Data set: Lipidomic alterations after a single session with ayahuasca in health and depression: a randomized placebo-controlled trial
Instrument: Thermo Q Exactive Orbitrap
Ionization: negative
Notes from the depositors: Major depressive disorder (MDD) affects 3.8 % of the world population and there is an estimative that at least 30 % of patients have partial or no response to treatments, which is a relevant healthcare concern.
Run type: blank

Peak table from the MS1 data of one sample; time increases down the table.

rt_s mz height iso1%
62 277.1081 1.8e5 -
62 312.1719 1.7e5 -
62 301.1444 9.7e4 -
62 327.0004 8.9e4 -
62 357.9744 8.3e4 -
63 297.1342 1.5e5 -
63 431.2283 9.2e4 -
63 276.9682 6.6e4 -
64 463.3025 2.0e5 -
64 514.3237 1.5e5 -
64 300.0094 7.9e4 -
64 393.1713 7.2e4 -
64 389.1816 7.0e4 -
65 463.1975 2.0e5 -
65 353.2000 7.2e4 -
65 141.0275 7.1e4 -
65 254.9064 1.4e5 -
65 487.3059 1.1e5 -
65 401.2178 8.3e4 -
65 442.2651 8.1e4 -
65 345.1553 7.8e4 -
66 165.0406 1.2e5 -
66 172.9500 1.0e5 -
66 149.0606 9.4e4 -
66 396.1459 9.3e4 -
66 475.8532 8.8e4 -
66 343.2348 7.7e4 -
66 231.9433 6.5e4 -
67 796.3555 2.5e5 43
67 346.2092 1.3e5 -
67 125.8998 1.1e5 -
67 616.8227 8.5e4 -
67 137.0608 7.4e4 -
67 209.0670 7.3e4 -
68 141.0117 3.9e5 -
68 491.2283 2.4e5 38
68 144.0277 1.8e5 -
68 770.3390 1.1e5 -
68 130.0873 7.2e4 -
68 537.3467 6.7e4 -
68 769.3361 1.3e5 -
68 337.2361 7.6e4 -
68 442.8664 6.4e4 -
70 256.9578 1.8e5 -
70 357.1918 6.8e4 -
70 403.1968 6.6e4 -
71 490.2881 1.1e5 -
71 487.3133 1.0e5 -
71 300.9120 1.0e5 -
71 127.8972 7.1e4 -
71 274.8793 6.8e4 -
71 216.0084 6.7e4 -
71 345.2027 3.4e5 -
71 835.3913 3.0e5 51
71 326.1876 2.3e5 -
71 275.9712 8.4e4 -
71 505.2442 7.6e4 -
71 374.9485 7.6e4 -
71 111.0200 7.5e4 -
71 176.9836 7.3e4 -
71 199.0526 6.4e4 -
72 219.1057 2.7e5 -
73 838.3641 9.0e4 -
73 533.2393 7.0e4 -
73 235.9206 6.9e4 -
73 516.8091 6.8e4 -
73 215.1651 6.6e4 -
73 345.1921 6.6e4 -
73 407.1869 6.5e4 -
74 146.9721 1.3e5 -
74 410.1618 1.2e5 -
74 452.0718 7.5e4 -
74 445.1866 3.5e5 30
74 477.2487 1.1e5 -
74 172.9656 8.7e4 -
75 722.3185 3.9e5 45
75 695.2994 1.9e5 53
76 140.9723 2.0e5 -
76 117.0193 7.1e4 -
76 255.1237 6.7e4 -
76 290.8834 6.7e4 -
77 123.0564 7.3e4 -
77 146.9183 7.2e4 -
77 197.0203 6.6e4 -
78 519.2595 9.4e4 -
79 144.0276 1.8e5 -
79 141.0626 1.6e5 -
79 141.0538 2.8e5 -
79 223.0285 7.4e4 -
80 209.0670 7.2e4 -
81 125.9000 9.8e4 -
81 172.9500 8.7e4 -
82 352.9379 1.3e5 -
82 761.3546 3.5e5 46
82 764.3288 9.5e4 -
82 434.8861 8.5e4 -
82 424.1777 7.2e4 -
83 330.9015 2.1e5 -
83 270.9350 2.0e5 -
83 259.1550 7.2e4 -
84 162.9397 1.6e5 -
84 402.9997 1.3e5 -
84 142.9750 1.0e5 -
84 494.9077 8.1e4 -
84 625.1633 7.2e4 -
84 352.8835 7.1e4 -
85 412.9047 2.0e5 -
85 146.9608 1.2e5 -
85 271.2279 8.9e4 -
85 320.9968 3.1e5 -
85 238.9939 1.6e5 -
85 430.8605 1.1e5 -
85 817.5783 8.2e4 -
85 172.1060 7.3e4 -
86 533.2753 2.8e5 31
87 689.1760 1.1e5 -
87 287.0444 8.3e4 -
88 140.9734 1.4e5 -
88 398.9271 7.5e4 -
88 146.9717 1.5e5 -
88 397.2051 1.2e5 -
89 408.8787 1.1e5 -
89 374.9196 6.5e4 -
90 549.2940 1.1e5 -
90 161.0455 9.0e4 -
93 469.1395 2.8e5 20
93 431.1839 9.3e4 -
94 499.1713 1.1e5 -
94 293.1246 1.2e5 -
94 173.0454 8.3e4 -
94 116.0798 7.9e4 -
94 290.8834 6.5e4 -
95 233.1032 3.7e5 -
95 125.9000 8.5e4 -
96 406.9358 8.9e4 -
96 357.9745 6.6e4 -
97 172.9500 8.3e4 -
97 213.1132 7.3e4 -
99 131.0613 7.0e4 -
99 199.0528 6.9e4 -
99 301.1656 6.8e4 -
99 389.1818 6.4e4 -
99 376.8910 1.2e5 -
100 172.9651 9.7e4 -
100 221.0665 7.7e4 -
101 347.8780 7.2e4 -
101 176.9836 6.7e4 -
103 546.2590 1.6e5 -
104 130.9921 2.5e5 -
104 125.0431 2.4e5 -
104 172.9656 9.0e4 -
104 131.0349 6.6e4 -
105 469.8852 1.9e5 -
105 348.8754 1.3e5 -
105 412.8736 8.8e4 -
105 146.9724 1.3e5 -
105 451.8748 7.0e4 -
105 111.0200 6.7e4 -
106 274.8792 7.8e4 -
106 452.8721 7.7e4 -
107 561.3071 1.2e5 41
107 125.9000 8.4e4 -
107 470.2793 7.7e4 -
107 219.0071 7.0e4 -
107 470.8278 6.8e4 -
107 412.8244 6.5e4 -
108 290.9057 7.7e4 -
108 168.0301 8.4e4 -
108 387.2023 6.5e4 -
108 374.9487 6.5e4 -
108 415.2336 6.4e4 -
110 442.8664 9.6e4 -
110 365.8885 9.2e4 -
110 448.8461 8.6e4 -
110 417.3219 6.6e4 -
111 172.9655 8.3e4 -
111 467.3125 1.6e5 -
111 154.9411 7.2e4 -
111 249.1494 7.0e4 -
112 295.1190 1.7e5 -
113 315.1809 7.1e4 -
113 398.9272 6.4e4 -
114 118.9695 2.1e5 -
114 373.0103 1.2e5 -
114 263.0124 7.9e4 -
114 146.9179 7.8e4 -
114 381.0091 3.4e5 -
114 197.9630 3.4e5 -
114 358.9454 3.3e5 -
114 143.9913 2.8e5 -
114 418.9666 2.5e5 -
114 469.0287 2.4e5 -
114 291.0075 2.1e5 -
114 230.0280 2.0e5 -
114 255.9601 2.0e5 28
114 478.9335 1.9e5 -
114 463.0120 1.3e5 -
114 147.9701 6.9e4 -
114 366.9934 6.5e4 -
115 336.9096 3.6e5 19
